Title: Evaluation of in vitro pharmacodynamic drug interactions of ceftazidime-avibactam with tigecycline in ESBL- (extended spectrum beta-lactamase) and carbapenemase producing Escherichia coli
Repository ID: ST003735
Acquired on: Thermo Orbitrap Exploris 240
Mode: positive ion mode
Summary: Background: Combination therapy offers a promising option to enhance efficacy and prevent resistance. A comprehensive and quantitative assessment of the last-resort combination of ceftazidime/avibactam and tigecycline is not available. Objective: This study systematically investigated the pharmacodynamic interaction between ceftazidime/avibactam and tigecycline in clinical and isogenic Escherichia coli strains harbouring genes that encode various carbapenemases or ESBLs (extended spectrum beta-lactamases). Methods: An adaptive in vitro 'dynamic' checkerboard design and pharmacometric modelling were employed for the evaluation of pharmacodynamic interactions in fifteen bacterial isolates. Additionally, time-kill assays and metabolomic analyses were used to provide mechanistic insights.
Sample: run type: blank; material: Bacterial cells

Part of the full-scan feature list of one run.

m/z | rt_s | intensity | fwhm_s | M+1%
445.7944 | 560 | 1.3e4 | 11 | -
204.1592 | 560 | 1.3e4 | 4 | -
74.0599 | 561 | 2.0e5 | 16 | -
183.1490 | 561 | 1.4e5 | 34 | 14
512.8216 | 561 | 1.3e5 | 17 | -
139.9877 | 561 | 8.9e4 | 82 | -
228.1147 | 561 | 8.7e4 | 11 | -
169.1333 | 561 | 8.6e4 | 17 | -
230.1117 | 561 | 3.3e4 | 12 | -
449.7888 | 561 | 3.0e4 | 11 | -
145.0970 | 561 | 2.7e4 | 21 | -
186.9560 | 561 | 2.6e4 | 21 | -
233.0605 | 561 | 2.2e4 | 7 | -
202.1435 | 561 | 2.0e4 | 14 | -
98.0963 | 561 | 1.9e4 | 86 | -
227.1751 | 561 | 1.9e4 | 10 | -
229.1277 | 561 | 1.9e4 | 10 | -
227.0710 | 561 | 1.8e4 | 11 | -
536.8218 | 561 | 1.8e4 | 13 | -
176.1279 | 561 | 1.8e4 | 11 | -
235.0576 | 561 | 1.7e4 | 7 | -
187.1439 | 561 | 1.7e4 | 22 | -
229.0680 | 561 | 1.4e4 | 6 | -
614.4826 | 561 | 1.4e4 | 25 | -
354.9315 | 561 | 1.4e4 | 7 | -
208.1806 | 561 | 1.3e4 | 6 | -
276.1702 | 561 | 1.2e4 | 17 | -
116.1068 | 562 | 5.8e4 | 14 | -
122.0962 | 562 | 5.3e4 | 98 | -
210.1962 | 562 | 4.0e4 | 10 | -
159.1490 | 562 | 3.6e4 | 7 | -
228.4186 | 562 | 2.4e4 | 7 | -
152.0816 | 562 | 2.0e4 | 105 | -
188.9783 | 562 | 1.9e4 | 24 | -
223.9881 | 562 | 1.7e4 | 41 | -
185.9887 | 562 | 1.6e4 | 47 | -
168.1129 | 562 | 1.4e4 | 55 | -
355.2816 | 562 | 1.3e4 | 9 | -
490.8166 | 563 | 4.2e5 | 14 | -
173.1282 | 563 | 3.2e5 | 13 | 9
527.8486 | 563 | 3.0e5 | 13 | 30
150.1275 | 563 | 2.7e5 | 12 | -
507.8431 | 563 | 2.0e5 | 13 | 18
504.8327 | 563 | 1.7e5 | 13 | 28
167.1540 | 563 | 1.2e5 | 14 | -
142.1224 | 563 | 1.2e5 | 14 | -
486.8219 | 563 | 9.9e4 | 13 | 22
484.8272 | 563 | 8.4e4 | 14 | 22
164.1068 | 563 | 7.9e4 | 13 | -
87.0915 | 563 | 7.3e4 | 14 | -
467.8007 | 563 | 5.8e4 | 13 | -
134.1173 | 563 | 5.8e4 | 12 | -
227.1308 | 563 | 5.6e4 | 13 | -
587.7383 | 563 | 5.5e4 | 15 | -
525.8537 | 563 | 5.4e4 | 13 | -
531.8432 | 563 | 5.1e4 | 13 | -
213.1595 | 563 | 4.7e4 | 11 | -
523.8541 | 563 | 4.5e4 | 13 | 44
503.8487 | 563 | 4.3e4 | 12 | -
140.9955 | 563 | 4.0e4 | 32 | -
191.0944 | 563 | 3.5e4 | 16 | -
509.8284 | 563 | 2.7e4 | 9 | -
179.1307 | 563 | 2.5e4 | 12 | -
611.7379 | 563 | 2.5e4 | 19 | -
269.1412 | 563 | 2.4e4 | 11 | -
160.1330 | 563 | 2.3e4 | 13 | -
541.8647 | 563 | 2.3e4 | 14 | -
558.8036 | 563 | 2.2e4 | 14 | -
174.9565 | 563 | 2.2e4 | 20 | -
184.1330 | 563 | 2.1e4 | 73 | -
512.8398 | 563 | 2.0e4 | 12 | -
392.2737 | 563 | 1.7e4 | 7 | -
222.1234 | 563 | 1.6e4 | 92 | -
464.8216 | 563 | 1.6e4 | 6 | -
462.8222 | 563 | 1.5e4 | 11 | -
223.1439 | 563 | 1.5e4 | 39 | -
492.8155 | 564 | 1.8e5 | 18 | -
453.7835 | 564 | 1.1e5 | 15 | -
487.8376 | 564 | 1.1e5 | 15 | -
535.8374 | 564 | 7.1e4 | 15 | -
570.7114 | 564 | 6.0e4 | 18 | -
471.7956 | 564 | 4.8e4 | 15 | -
141.9831 | 564 | 4.4e4 | 24 | -
505.8476 | 564 | 3.8e4 | 11 | -
495.7963 | 564 | 3.8e4 | 14 | -
186.1487 | 564 | 3.6e4 | 13 | -
201.1596 | 564 | 3.3e4 | 15 | -
493.7769 | 564 | 3.3e4 | 19 | -
510.8262 | 564 | 3.2e4 | 15 | -
118.1224 | 564 | 2.8e4 | 18 | -
342.2998 | 564 | 2.5e4 | 14 | -
489.8235 | 564 | 2.4e4 | 16 | -
301.8881 | 564 | 2.2e4 | 20 | -
356.3155 | 564 | 2.2e4 | 15 | -
179.0925 | 564 | 2.1e4 | 152 | -
613.6385 | 564 | 2.0e4 | 11 | -
225.1595 | 564 | 1.8e4 | 37 | -
208.1078 | 564 | 1.8e4 | 57 | -
496.7358 | 564 | 1.7e4 | 11 | -
480.8327 | 564 | 1.7e4 | 6 | -
513.8238 | 564 | 1.6e4 | 15 | -
489.8057 | 564 | 1.5e4 | 14 | -
533.8424 | 564 | 1.5e4 | 13 | -
140.1068 | 564 | 1.3e4 | 14 | -
236.1391 | 564 | 1.2e4 | 29 | -
103.1309 | 565 | 2.3e4 | 112 | -
117.0674 | 565 | 1.7e4 | 51 | -
195.1125 | 566 | 3.5e4 | 13 | -
120.1017 | 566 | 1.6e4 | 10 | -
160.9853 | 566 | 1.5e4 | 15 | -
160.0966 | 566 | 1.5e4 | 37 | -
200.0834 | 566 | 1.3e4 | 8 | -
162.0759 | 566 | 1.3e4 | 7 | -
181.9880 | 566 | 2.5e4 | 37 | -
485.8112 | 566 | 2.4e4 | 11 | -
326.2070 | 566 | 2.1e4 | 78 | -
493.8182 | 566 | 2.1e4 | 16 | -
182.1367 | 566 | 1.8e4 | 46 | -
513.8063 | 566 | 1.7e4 | 10 | -
142.9909 | 566 | 1.6e4 | 37 | -
226.1799 | 566 | 1.3e4 | 35 | -
403.3082 | 567 | 6.8e4 | 13 | 24
496.8158 | 567 | 2.8e4 | 16 | -
664.4562 | 567 | 1.4e4 | 31 | -
184.1078 | 567 | 1.3e4 | 8 | -
186.9808 | 568 | 1.2e5 | 21 | -
390.2765 | 568 | 5.4e4 | 14 | -
362.2816 | 568 | 5.4e4 | 13 | -
182.0922 | 568 | 3.7e4 | 67 | -
437.2691 | 568 | 3.3e4 | 14 | -
364.2789 | 568 | 2.4e4 | 11 | -
439.2662 | 568 | 2.3e4 | 13 | -
158.0922 | 568 | 1.8e4 | 23 | -
284.9104 | 568 | 1.6e4 | 11 | -
277.1543 | 568 | 1.6e4 | 74 | -
193.0914 | 568 | 1.6e4 | 9 | -
184.9853 | 569 | 2.7e5 | 65 | -
84.0806 | 569 | 1.9e5 | 77 | -
376.2609 | 569 | 8.9e4 | 12 | 20
140.0702 | 569 | 3.3e4 | 71 | -
285.1442 | 569 | 2.1e4 | 150 | -
172.1523 | 569 | 1.8e4 | 96 | -
316.2226 | 569 | 1.7e4 | 79 | -
271.1285 | 569 | 1.3e4 | 8 | -
566.5690 | 569 | 1.3e4 | 49 | -
173.0918 | 570 | 2.2e4 | 126 | -
245.1493 | 570 | 1.8e4 | 219 | -
200.1642 | 570 | 1.5e4 | 10 | -
169.0606 | 570 | 1.4e4 | 75 | -
192.0766 | 570 | 1.4e4 | 54 | -
131.0894 | 570 | 1.4e4 | 12 | -
90.0548 | 571 | 4.1e5 | 61 | -
134.0809 | 571 | 1.9e5 | 23 | -
126.0911 | 571 | 1.5e4 | 79 | -
74.0599 | 572 | 2.1e5 | 9 | -
181.0969 | 572 | 4.5e4 | 9 | -
349.8915 | 572 | 1.3e4 | 8 | -
250.1774 | 573 | 2.6e4 | 39 | -
227.0813 | 573 | 1.5e4 | 16 | -
332.3438 | 573 | 1.3e4 | 21 | -
103.1228 | 574 | 1.9e5 | 10 | -
365.1048 | 574 | 2.3e4 | 4 | -
263.0823 | 575 | 1.1e5 | 6 | -
195.1226 | 575 | 8.0e4 | 73 | -
305.1482 | 575 | 5.1e4 | 13 | -
559.5164 | 575 | 4.3e4 | 52 | 38
587.5476 | 575 | 3.6e4 | 21 | 47
158.9638 | 575 | 3.4e4 | 32 | -
306.8945 | 575 | 3.3e4 | 14 | -
218.9195 | 575 | 2.8e4 | 14 | -
232.8963 | 575 | 2.8e4 | 10 | -
242.9252 | 575 | 2.4e4 | 52 | -
296.8655 | 575 | 2.2e4 | 34 | -
307.1433 | 575 | 1.8e4 | 8 | -
189.1595 | 575 | 1.4e4 | 4 | -
276.1702 | 575 | 1.3e4 | 4 | -
298.8616 | 575 | 1.2e4 | 7 | -
226.9512 | 576 | 1.0e5 | 16 | -
216.9224 | 576 | 9.0e4 | 15 | -
203.2228 | 576 | 2.5e4 | 12 | -
156.0419 | 576 | 2.4e4 | 8 | -
60.0555 | 576 | 1.8e4 | 130 | -
540.4462 | 576 | 1.7e4 | 110 | -
430.9134 | 576 | 1.7e4 | 4 | -
575.4900 | 576 | 1.5e4 | 13 | -
362.9258 | 576 | 1.4e4 | 9 | -
247.1081 | 577 | 4.7e4 | 7 | -
213.0868 | 577 | 1.4e4 | 18 | -
420.8844 | 578 | 1.9e4 | 11 | -
352.8971 | 578 | 1.9e4 | 13 | -
117.0671 | 578 | 1.9e4 | 6 | -
194.1173 | 579 | 1.4e5 | 36 | -
167.0812 | 579 | 2.3e4 | 18 | -
236.1220 | 579 | 1.6e4 | 12 | -
275.1387 | 579 | 1.6e4 | 216 | -
74.0963 | 580 | 3.8e5 | 16 | -
184.1078 | 580 | 1.6e4 | 62 | -
66.0337 | 580 | 1.3e4 | 29 | -
496.4202 | 581 | 2.2e4 | 110 | -
117.0673 | 582 | 1.7e4 | 9 | -
177.0768 | 582 | 1.6e4 | 31 | -
174.1275 | 582 | 1.6e4 | 16 | -
255.1336 | 584 | 1.7e4 | 15 | -
243.1894 | 584 | 1.4e4 | 11 | -
495.8132 | 586 | 2.8e4 | 18 | -
248.2118 | 586 | 2.1e4 | 51 | -
535.8374 | 586 | 1.8e4 | 32 | -
281.9042 | 586 | 1.5e4 | 35 | -
303.8833 | 587 | 7.6e4 | 17 | -
511.8375 | 587 | 3.5e4 | 16 | -
468.8157 | 587 | 3.1e4 | 18 | -
74.0599 | 589 | 2.1e5 | 13 | -
83.0602 | 590 | 1.3e5 | 45 | -
181.0968 | 590 | 4.7e4 | 6 | -
393.3386 | 590 | 1.6e4 | 18 | -
507.8432 | 590 | 1.3e4 | 17 | -
137.0456 | 591 | 1.6e4 | 17 | -
105.0738 | 591 | 1.4e4 | 19 | -
106.0497 | 591 | 8.9e4 | 87 | -
185.1646 | 591 | 2.2e4 | 86 | -
228.4189 | 591 | 1.8e4 | 6 | -
344.2539 | 591 | 1.4e4 | 6 | -
149.0707 | 591 | 1.3e4 | 23 | -
494.8110 | 592 | 2.5e5 | 16 | -
470.8111 | 592 | 1.5e5 | 17 | -
453.7835 | 592 | 4.7e4 | 4 | -
512.8215 | 592 | 4.4e4 | 5 | -
487.8372 | 592 | 3.1e4 | 6 | -
527.8485 | 592 | 2.1e4 | 19 | -
376.2608 | 592 | 1.4e4 | 15 | -
167.0807 | 592 | 1.4e4 | 5 | -
182.1286 | 592 | 1.4e4 | 29 | -
74.0599 | 593 | 2.2e5 | 6 | 5
122.0711 | 593 | 3.9e4 | 105 | -
156.0719 | 593 | 1.6e4 | 56 | -
117.0738 | 594 | 2.1e5 | 39 | -
363.3102 | 594 | 1.4e4 | 26 | -
189.1595 | 594 | 1.3e4 | 14 | -
204.1422 | 595 | 1.5e4 | 27 | -
226.1800 | 596 | 1.2e4 | 14 | -
263.0824 | 597 | 2.3e4 | 7 | -
167.0812 | 597 | 1.9e4 | 12 | -
185.9831 | 597 | 1.7e4 | 66 | -
270.1921 | 597 | 1.6e4 | 115 | -
94.0650 | 599 | 2.0e4 | 51 | -
83.0602 | 600 | 1.3e5 | 5 | -
181.0969 | 600 | 4.4e4 | 10 | -
258.1100 | 600 | 1.7e4 | 7 | -
163.0976 | 600 | 1.5e4 | 29 | -
148.0773 | 600 | 1.4e4 | 31 | -
328.2227 | 600 | 1.3e4 | 20 | -
310.1758 | 600 | 1.3e4 | 13 | -
74.0963 | 601 | 3.5e5 | 20 | -
175.0864 | 601 | 1.5e4 | 56 | -
82.0650 | 601 | 1.4e4 | 30 | -
439.3818 | 601 | 1.3e4 | 8 | -
82.9447 | 602 | 2.4e4 | 82 | -
190.1265 | 602 | 1.7e4 | 81 | -
131.0530 | 602 | 1.4e4 | 40 | -
473.2506 | 603 | 2.5e4 | 34 | -
341.2658 | 603 | 1.6e4 | 18 | -
291.1335 | 603 | 1.5e4 | 187 | -
255.1337 | 603 | 1.3e4 | 16 | -
153.1384 | 604 | 1.8e4 | 105 | -
520.3320 | 604 | 1.5e4 | 12 | -
117.0670 | 604 | 1.5e4 | 6 | -
236.1220 | 604 | 1.5e4 | 26 | -
132.0985 | 604 | 1.2e4 | 17 | -
84.0555 | 604 | 1.3e4 | 31 | -
102.0912 | 605 | 3.4e4 | 184 | -
408.3679 | 605 | 1.8e4 | 192 | -
184.1523 | 605 | 1.6e4 | 14 | -
134.0810 | 606 | 2.0e5 | 36 | -
113.1072 | 607 | 2.5e4 | 66 | -
538.7982 | 607 | 1.8e4 | 10 | -
132.1044 | 608 | 2.1e4 | 9 | -
182.1367 | 608 | 1.5e4 | 62 | -
120.0653 | 609 | 4.1e5 | 14 | -
103.1228 | 609 | 2.1e5 | 33 | -
181.0969 | 609 | 5.0e4 | 6 | -
122.0839 | 609 | 1.4e4 | 5 | -
84.0806 | 610 | 1.7e5 | 4 | 9
134.0710 | 610 | 3.9e4 | 134 | -
185.9832 | 610 | 1.3e4 | 12 | -
106.0497 | 611 | 9.7e4 | 19 | -
117.0673 | 611 | 1.7e4 | 6 | -
203.2228 | 611 | 1.6e4 | 16 | -
96.9216 | 612 | 2.5e4 | 68 | -
664.4563 | 612 | 1.4e4 | 47 | -
84.0806 | 613 | 1.7e5 | 14 | 9
143.9966 | 613 | 1.3e4 | 35 | -
252.1340 | 613 | 1.3e4 | 41 | -
117.0672 | 615 | 2.0e4 | 9 | -
393.2972 | 615 | 1.4e4 | 17 | -
160.1807 | 615 | 1.3e4 | 11 | -
279.1700 | 616 | 2.1e4 | 106 | -
272.1684 | 616 | 1.4e4 | 27 | -
164.1279 | 616 | 1.4e4 | 25 | -
181.0969 | 616 | 4.3e4 | 13 | -
452.3941 | 616 | 2.0e4 | 244 | -
167.0812 | 616 | 1.7e4 | 14 | -
202.1912 | 616 | 1.5e4 | 11 | -
142.9910 | 616 | 1.3e4 | 35 | -
120.0653 | 617 | 3.9e5 | 9 | -
74.0963 | 617 | 3.2e5 | 18 | -
103.1228 | 617 | 2.3e5 | 30 | -
194.1285 | 617 | 1.5e4 | 66 | -
131.0894 | 617 | 1.5e4 | 56 | -
120.0806 | 618 | 2.3e5 | 115 | -
125.9860 | 618 | 1.0e5 | 55 | -
243.2792 | 618 | 6.5e4 | 182 | -
259.1649 | 618 | 1.7e4 | 65 | -
192.1381 | 618 | 1.5e4 | 9 | -
177.0769 | 619 | 1.7e4 | 32 | -
132.0653 | 620 | 2.4e5 | 53 | -
167.0126 | 620 | 6.8e4 | 57 | -
220.9343 | 620 | 1.3e4 | 21 | -
134.0810 | 621 | 1.9e5 | 6 | -
187.1261 | 621 | 1.3e4 | 59 | -
193.0969 | 621 | 1.2e4 | 63 | -
288.9216 | 622 | 2.1e4 | 40 | -
148.0773 | 622 | 1.5e4 | 18 | -
117.0672 | 623 | 1.9e4 | 9 | -
163.0864 | 624 | 1.3e4 | 8 | -
123.1029 | 624 | 1.3e4 | 20 | -
138.0660 | 625 | 1.3e4 | 20 | -
74.0599 | 626 | 2.3e5 | 14 | -
195.1126 | 626 | 4.3e4 | 56 | -
344.2539 | 626 | 1.4e4 | 10 | -
116.0533 | 627 | 1.5e4 | 143 | -
495.8136 | 627 | 1.5e4 | 6 | -
194.1173 | 628 | 1.5e5 | 54 | -
133.0687 | 628 | 1.9e4 | 84 | -
600.4670 | 628 | 1.9e4 | 68 | -
511.8376 | 628 | 1.7e4 | 6 | -
138.1024 | 628 | 1.5e4 | 69 | -
192.1381 | 628 | 1.4e4 | 30 | -
167.0812 | 629 | 1.9e4 | 13 | -
181.0969 | 629 | 5.6e4 | 6 | -
195.1125 | 629 | 3.7e4 | 5 | -
233.0783 | 629 | 1.3e4 | 51 | -
84.0806 | 630 | 1.7e5 | 16 | -
142.9383 | 630 | 1.6e4 | 49 | -
236.1221 | 630 | 1.4e4 | 37 | -
202.2276 | 631 | 2.6e5 | 82 | -
136.0867 | 631 | 2.0e4 | 8 | -
83.0602 | 632 | 1.4e5 | 56 | -
117.0670 | 632 | 1.7e4 | 13 | -
377.3258 | 632 | 1.4e4 | 23 | -
251.1851 | 633 | 1.5e4 | 80 | -
167.0811 | 634 | 1.7e4 | 6 | -
614.4826 | 634 | 1.6e4 | 161 | -
122.0840 | 634 | 1.5e4 | 10 | -
289.1543 | 634 | 1.4e4 | 29 | -
112.0504 | 634 | 1.4e4 | 146 | -
182.1286 | 635 | 1.4e4 | 37 | -
255.1337 | 636 | 1.4e4 | 60 | -
195.1226 | 637 | 9.8e4 | 51 | -
68.0493 | 637 | 1.4e4 | 38 | -
120.0653 | 638 | 4.2e5 | 15 | -
203.2309 | 638 | 3.4e4 | 74 | -
142.9910 | 638 | 1.4e4 | 9 | -
216.2068 | 639 | 1.7e4 | 25 | -
213.0868 | 639 | 1.3e4 | 36 | -
195.1126 | 640 | 4.3e4 | 9 | -
453.7838 | 640 | 1.7e4 | 33 | -
137.0456 | 640 | 1.4e4 | 20 | -
218.9195 | 641 | 1.5e4 | 42 | -
212.1108 | 641 | 1.3e4 | 54 | -
228.4186 | 642 | 2.1e4 | 10 | -
511.8375 | 642 | 1.6e4 | 25 | -
195.1125 | 643 | 3.3e4 | 4 | -
588.5517 | 643 | 1.3e4 | 6 | -
156.1210 | 643 | 1.3e4 | 54 | -
259.1074 | 644 | 1.6e4 | 161 | -
87.0915 | 644 | 1.4e4 | 44 | -
189.1596 | 644 | 1.3e4 | 67 | -
140.0703 | 645 | 3.0e4 | 8 | -
117.0674 | 645 | 2.0e4 | 15 | -
227.0814 | 645 | 1.6e4 | 16 | -
184.1078 | 645 | 1.2e4 | 30 | -
182.0809 | 646 | 9.0e4 | 156 | -
276.1703 | 646 | 1.3e4 | 96 | -
363.3101 | 647 | 1.3e4 | 33 | -
159.1207 | 647 | 1.3e4 | 80 | -
184.1523 | 647 | 1.3e4 | 12 | -
179.0813 | 647 | 1.2e4 | 7 | -
186.1122 | 648 | 1.7e4 | 30 | -
74.0963 | 649 | 3.1e5 | 40 | -
192.0765 | 649 | 1.4e4 | 31 | -
164.9203 | 650 | 2.8e4 | 60 | -
200.1642 | 650 | 1.3e4 | 13 | -
178.0973 | 651 | 1.4e4 | 13 | -
84.0555 | 651 | 1.3e4 | 29 | -
103.1228 | 652 | 2.1e5 | 14 | -
156.0719 | 652 | 1.6e4 | 107 | -
181.0969 | 653 | 5.3e4 | 17 | -
195.1126 | 653 | 3.7e4 | 10 | -
272.1683 | 653 | 1.4e4 | 31 | -
214.1184 | 653 | 1.3e4 | 20 | -
